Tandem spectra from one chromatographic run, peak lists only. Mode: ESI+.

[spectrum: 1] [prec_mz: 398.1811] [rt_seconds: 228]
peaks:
(398.1781 100%)
(381.1584 65%)
(381.1201 77%)
(380.1289 58%)
(363.1449 93%)
(363.1083 94%)
(345.1341 79%)
(317.1389 54%)
(317.1023 61%)
(111.0441 72%)

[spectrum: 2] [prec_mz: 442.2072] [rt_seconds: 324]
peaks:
(407.1716 100%)
(407.1329 100%)
(389.1601 81%)
(375.1451 62%)
(361.1657 63%)
(361.1279 60%)
(347.1497 58%)
(347.1125 58%)
(329.1389 69%)
(93.0700 94%)

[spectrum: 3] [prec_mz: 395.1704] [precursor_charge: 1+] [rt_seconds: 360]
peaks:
(395.1754 94%)
(377.1593 86%)
(363.1514 76%)
(317.1410 100%)
(299.1298 96%)
(271.1347 89%)
(257.1190 86%)
(229.1224 75%)
(215.1070 77%)
(211.1123 79%)

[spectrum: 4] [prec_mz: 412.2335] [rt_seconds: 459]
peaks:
(395.1700 61%)
(377.1970 100%)
(377.1589 82%)
(363.1440 81%)
(359.1863 59%)
(345.1706 76%)
(345.1331 64%)
(317.1753 57%)
(317.1386 88%)
(121.0649 66%)

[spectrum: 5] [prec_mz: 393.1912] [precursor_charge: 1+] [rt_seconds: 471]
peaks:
(393.1941 80%)
(375.1799 59%)
(343.1544 65%)
(315.1597 85%)
(283.1332 60%)
(255.1384 63%)
(241.1229 62%)
(201.1240 100%)
(125.0599 72%)
(84.0810 62%)

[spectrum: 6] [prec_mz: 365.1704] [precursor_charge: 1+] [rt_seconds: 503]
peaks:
(365.1675 100%)
(347.1843 15%)
(333.1690 12%)
(315.1580 15%)
(287.1632 15%)
(273.1478 12%)
(269.1526 12%)
(265.0815 31%)
(247.0713 24%)
(146.9819 31%)

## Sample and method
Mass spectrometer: Q Exactive
Study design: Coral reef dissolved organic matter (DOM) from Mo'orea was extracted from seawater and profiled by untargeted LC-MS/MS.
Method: Q Exactive LC-MS/MS, PPL extract
Run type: standard
Dataset: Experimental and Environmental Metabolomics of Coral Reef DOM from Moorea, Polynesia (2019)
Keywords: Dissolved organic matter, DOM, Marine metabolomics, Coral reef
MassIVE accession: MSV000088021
